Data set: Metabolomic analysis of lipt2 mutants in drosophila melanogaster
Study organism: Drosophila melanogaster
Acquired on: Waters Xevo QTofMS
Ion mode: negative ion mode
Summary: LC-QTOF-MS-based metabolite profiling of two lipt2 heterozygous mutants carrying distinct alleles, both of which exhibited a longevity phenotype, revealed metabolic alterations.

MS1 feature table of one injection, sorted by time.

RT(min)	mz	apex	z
16.47	716.897	3.0e0	-
16.47	127.215	2.3e0	-
16.48	143.108	1.0e1	-
16.49	126.934	7.1e0	-
16.49	84.942	5.1e0	-
16.50	438.950	1.0e1	-
16.50	159.098	4.1e0	-
16.50	101.024	4.1e0	-
16.51	121.033	9.1e0	-
16.53	102.956	1.5e1	-
16.53	370.958	1.0e1	-
16.54	200.867	7.1e0	-
16.54	177.096	5.5e0	-
16.55	506.937	7.1e0	-
16.55	162.987	3.0e0	-
16.56	519.349	5.1e0	-
16.56	195.042	3.0e0	-
16.57	282.253	1.1e1	-
16.57	230.876	1.1e1	-
16.57	711.574	9.1e0	-
16.57	311.301	5.1e0	-
16.57	129.091	4.1e0	-
16.57	672.933	2.0e0	-
16.57	300.264	2.0e0	-
16.58	128.445	2.0e0	-
16.58	449.276	2.0e0	-
16.60	341.114	7.1e0	-
16.60	492.942	5.1e0	-
16.60	82.950	5.1e0	-
16.60	784.884	4.1e0	-
16.60	437.352	4.1e0	-
16.60	60.011	4.1e0	-
16.60	495.307	3.0e0	-
16.60	110.976	3.0e0	-
16.61	451.358	7.4e0	-
16.61	103.041	3.0e0	-
16.62	301.242	7.7e0	-
16.63	197.004	1.4e1	-
16.63	166.999	1.0e1	-
16.63	323.224	8.1e0	-
16.63	129.977	6.1e0	-
16.63	68.997	5.1e0	-
16.67	179.056	1.0e1	-
16.68	115.920	6.0e0	-
16.69	111.026	1.2e1	-
16.69	114.992	5.6e0	-
16.70	128.748	4.2e0	-
16.71	538.978	1.5e1	-
16.74	480.947	4.1e0	-
16.77	458.966	1.2e1	-
16.78	428.960	1.5e1	-
16.78	630.952	1.0e1	-
16.78	207.931	6.1e0	-
16.78	890.889	3.0e0	-
16.79	676.937	1.3e1	-
16.83	404.944	1.5e1	-
16.83	487.941	4.1e0	-
16.84	285.965	1.0e1	-
16.85	385.916	1.0e1	-
16.87	145.942	1.2e1	-
16.88	229.951	5.6e0	-
16.89	171.950	7.1e0	-
16.90	300.869	4.1e0	-
16.91	128.955	1.6e1	-
16.91	196.976	9.1e0	-
16.92	324.966	1.6e1	-
16.92	352.877	1.5e1	-
16.92	160.938	1.2e1	-
16.92	142.970	1.1e1	-
16.92	312.950	7.0e0	-
16.92	280.935	4.1e0	-
16.93	176.964	8.1e0	-
16.95	183.967	8.3e0	-
16.98	142.979	1.5e1	-
16.98	436.916	2.0e0	-
16.99	136.864	6.7e0	-
17.00	142.019	1.1e1	-
17.00	128.007	4.1e0	-
17.02	180.962	6.1e0	-
17.03	132.865	7.1e0	-
17.03	298.935	4.1e0	-
17.04	270.979	5.1e0	-
17.05	116.927	1.1e1	-
17.05	112.936	2.0e0	-
17.06	60.015	3.0e0	-
17.07	60.020	7.1e0	-
17.11	168.947	7.1e0	-
17.12	256.959	3.0e0	-
17.13	134.868	9.1e0	-
17.18	128.961	1.0e1	-
17.18	231.980	9.1e0	-
17.20	228.955	8.1e0	-
17.23	184.960	1.1e1	-
17.23	60.015	3.0e0	-
17.27	173.967	4.1e0	-
17.28	116.926	1.3e1	-
17.28	241.971	6.1e0	-
17.28	218.010	5.1e0	-
17.30	232.978	5.1e0	-
17.33	221.023	1.1e1	-
17.33	142.021	6.1e0	-
17.37	116.929	1.1e1	-
17.44	128.957	8.9e0	-
17.45	142.973	1.5e1	-
17.49	154.935	2.0e0	-
17.52	128.963	9.6e0	-
17.55	299.003	7.5e0	-
17.56	103.010	2.0e0	-
17.56	61.017	2.0e0	-
17.56	168.945	2.0e0	-
17.58	142.976	1.5e1	-
17.66	226.956	3.0e0	-
17.70	119.033	1.5e1	-
17.70	96.964	3.0e0	-
17.72	91.002	3.0e0	-
17.72	89.023	2.0e0	-
17.74	102.954	3.0e0	-
17.76	128.953	7.1e0	-
17.82	128.957	1.0e1	-
17.82	70.943	7.1e0	-
17.82	60.019	5.1e0	-
17.83	118.920	1.4e1	-
17.83	72.944	4.1e0	-
17.87	142.021	9.1e0	-
17.91	218.009	9.1e0	-
17.93	91.002	3.0e0	-
17.95	89.024	5.1e0	-
17.96	114.055	5.1e0	-
18.00	240.966	1.1e1	-
18.00	105.020	3.0e0	-
18.05	128.962	7.1e0	-
18.08	218.008	7.6e0	-
18.09	118.916	7.7e0	-
18.11	142.018	1.0e1	-
18.11	102.951	3.0e0	-
18.15	158.992	5.1e0	-
18.17	89.022	8.0e0	-
18.21	105.019	3.0e0	-
18.36	158.987	5.6e0	-
18.42	188.976	8.1e0	-
18.44	128.015	3.3e0	-
18.51	158.992	5.1e0	-
18.57	242.965	1.1e1	-
18.58	118.921	1.6e1	-
18.60	182.961	7.1e0	-
18.63	60.015	4.1e0	-
18.64	188.975	8.1e0	-
18.64	203.987	4.1e0	-
18.66	89.022	5.0e0	-
18.67	186.963	3.0e0	-
18.72	188.971	1.2e1	-
18.73	142.020	9.1e0	-
18.77	242.963	1.0e1	-
18.78	182.966	5.1e0	-
18.79	60.017	6.1e0	-
18.79	134.051	3.0e0	-
18.84	157.995	3.0e0	-
18.86	182.961	4.1e0	-
18.87	172.832	5.1e0	-
18.92	142.974	1.4e1	-
18.94	188.969	9.0e0	-
18.94	244.966	5.1e0	-
18.95	142.019	1.0e1	-
18.96	219.003	4.1e0	-
19.00	241.961	3.0e0	-
19.02	220.991	3.0e0	-
19.07	60.019	4.1e0	-
19.08	142.016	9.1e0	-
19.09	188.973	1.0e1	-
19.13	178.859	2.0e0	-
19.20	158.985	5.1e0	-
19.23	188.969	8.1e0	-
19.23	89.023	5.1e0	-
19.23	114.056	3.0e0	-
19.29	128.955	9.1e0	-
19.30	142.016	8.6e0	-
19.40	188.967	7.1e0	-
19.42	105.020	2.0e0	-
19.44	128.962	9.1e0	-
19.47	158.991	5.1e0	-
19.54	158.991	5.1e0	-
19.56	91.006	3.0e0	-
19.57	218.010	6.1e0	-
19.58	60.015	9.1e0	-
19.63	142.973	1.4e1	-
19.64	244.962	9.1e0	-
19.64	223.027	2.0e0	-
19.68	120.036	3.0e0	-
19.71	105.017	4.1e0	-
19.75	91.002	7.1e0	-
19.76	125.047	5.1e0	-
19.78	299.010	7.1e0	-
19.78	72.943	2.0e0	-
19.79	102.957	6.1e0	-
19.83	226.945	2.0e0	-
19.84	228.955	3.0e0	-
19.89	118.915	1.2e1	-
19.90	119.931	3.0e0	-
